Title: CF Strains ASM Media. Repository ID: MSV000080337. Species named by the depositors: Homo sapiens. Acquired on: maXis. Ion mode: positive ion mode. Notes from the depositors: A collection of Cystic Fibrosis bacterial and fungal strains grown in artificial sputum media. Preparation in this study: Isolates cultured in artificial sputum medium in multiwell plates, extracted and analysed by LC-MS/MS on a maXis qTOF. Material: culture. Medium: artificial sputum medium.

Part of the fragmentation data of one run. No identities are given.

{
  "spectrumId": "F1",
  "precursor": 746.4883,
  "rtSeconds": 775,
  "moz": [84.0409, 87.0544, 88.1191, 117.0899, 199.1004, 200.1253, 307.0478, 372.7466, 393.1055, 429.2758, 495.2657, 496.2673, 497.2533, 550.6714, 551.3295, 552.3359, 553.3342, 578.5672, 607.3875, 608.3961, 663.4537, 663.5572, 664.4580, 664.5430, 665.4512, 685.4377, 686.4415, 687.4579],
  "ab": [8, 12, 8, 10, 8, 7, 9, 7, 8, 9, 30, 16, 10, 7, 72, 20, 8, 7, 68, 51, 100, 9, 30, 7, 15, 19, 24, 9]
}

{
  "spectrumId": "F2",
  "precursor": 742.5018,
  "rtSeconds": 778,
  "moz": [80.9429, 84.0630, 100.0825, 117.0912, 200.1149, 229.1359, 233.1874, 258.1604, 265.1986, 287.1902, 331.2036, 335.2097, 407.2956, 495.2841, 496.3110, 537.4028, 554.3785, 607.3965, 649.3925, 659.6046, 661.0196, 663.4487, 664.4609, 685.4363, 686.4333, 704.9766, 728.3008, 739.4511],
  "ab": [11, 12, 13, 10, 10, 12, 11, 11, 13, 12, 11, 13, 12, 11, 10, 10, 14, 21, 10, 12, 11, 100, 20, 48, 18, 10, 11, 10]
}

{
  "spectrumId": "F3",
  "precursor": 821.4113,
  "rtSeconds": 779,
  "moz": [87.0380, 133.0825, 155.1113, 156.1385, 157.0834, 157.1781, 158.9651, 159.0654, 162.1007, 162.1106, 203.1241, 229.1466, 231.1310, 295.0020, 311.2960, 345.7373, 434.9845, 513.3464, 609.4259, 672.6393, 676.2200, 685.4357, 686.4371, 687.4547, 688.4318, 693.6224, 703.4446, 734.0048],
  "ab": [8, 10, 10, 8, 12, 11, 10, 10, 10, 9, 8, 11, 9, 12, 10, 8, 9, 8, 8, 8, 9, 100, 67, 10, 9, 9, 11, 9]
}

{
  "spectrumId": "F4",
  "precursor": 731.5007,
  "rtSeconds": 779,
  "moz": [81.1094, 133.0963, 165.0962, 203.1270, 218.9264, 551.3412, 658.0388, 661.5583, 669.4238, 685.4376, 686.4419, 686.5485, 687.4440, 687.9431, 688.4461, 689.4511, 690.4585, 704.4469, 727.4475, 728.4729],
  "ab": [4, 3, 3, 3, 3, 3, 3, 3, 3, 13, 100, 5, 91, 4, 28, 7, 6, 3, 3, 3]
}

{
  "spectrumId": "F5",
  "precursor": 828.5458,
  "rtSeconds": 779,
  "moz": [117.0892, 124.0859, 125.0702, 149.0902, 163.1200, 164.1193, 165.1146, 166.0980, 167.1005, 185.1174, 270.2503, 280.3063, 282.9418, 319.2093, 372.9708, 496.9716, 537.4034, 648.6639, 661.5877, 663.4297, 664.4611, 685.4257, 686.4333, 687.4205, 702.4197, 767.4572, 805.0413, 825.5460],
  "ab": [11, 24, 14, 14, 12, 13, 43, 100, 25, 16, 12, 14, 10, 10, 13, 10, 11, 14, 11, 10, 13, 17, 13, 10, 11, 9, 11, 11]
}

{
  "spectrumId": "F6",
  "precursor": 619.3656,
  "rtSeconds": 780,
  "moz": [163.0637, 189.0759, 216.9244, 218.9170, 264.2633, 283.2688, 287.1565, 287.9487, 291.9362, 348.1505, 348.9893, 376.9693, 411.9620, 415.9663, 455.9818, 477.9970, 487.9839, 494.0127, 540.0067, 541.0811, 558.0170, 574.3724, 577.2107, 593.6991, 596.8857, 616.5812, 617.4129, 619.3700],
  "ab": [21, 24, 19, 17, 18, 21, 19, 17, 20, 16, 20, 19, 19, 30, 20, 25, 24, 17, 34, 19, 18, 16, 17, 22, 21, 21, 26, 100]
}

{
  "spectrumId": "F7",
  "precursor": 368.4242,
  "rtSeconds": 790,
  "moz": [80.9483, 96.0860, 117.9619, 154.1027, 169.0453, 184.8820, 195.0850, 213.1033, 228.0133, 234.9819, 242.8416, 270.8386, 294.2987, 324.2759, 324.3246, 325.3264, 339.8408, 366.8454, 368.4293],
  "ab": [9, 12, 12, 9, 6, 18, 13, 7, 5, 10, 7, 7, 12, 6, 37, 16, 9, 5, 100]
}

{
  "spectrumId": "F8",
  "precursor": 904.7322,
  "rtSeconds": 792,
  "moz": [124.0880, 149.0416, 158.9590, 162.9930, 184.1745, 206.1326, 226.9501, 240.1232, 242.2846, 243.2874, 247.1661, 342.8747, 355.0660, 378.2758, 420.8997, 430.9141, 432.7357, 439.8694, 532.7678, 548.8734, 608.4825, 630.7143, 663.4621, 664.4623, 702.7037, 770.8804, 822.2788, 839.6512],
  "ab": [53, 13, 13, 13, 14, 13, 23, 13, 83, 22, 100, 12, 13, 17, 13, 18, 15, 13, 15, 13, 12, 13, 27, 16, 17, 23, 12, 25]
}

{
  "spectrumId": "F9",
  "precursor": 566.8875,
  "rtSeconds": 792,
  "moz": [90.9760, 95.0851, 109.0555, 116.9924, 123.0221, 138.1031, 158.9657, 187.9545, 216.9263, 226.9509, 226.9836, 243.9396, 244.8471, 283.2594, 284.3076, 294.9199, 295.0120, 299.3058, 302.3089, 310.3320, 346.7797, 347.7805, 362.9343, 364.9063, 563.3218, 564.1053, 564.3083, 564.3651],
  "ab": [18, 18, 21, 13, 16, 15, 70, 20, 16, 100, 18, 14, 14, 15, 14, 14, 19, 14, 15, 14, 13, 18, 13, 13, 16, 19, 15, 15]
}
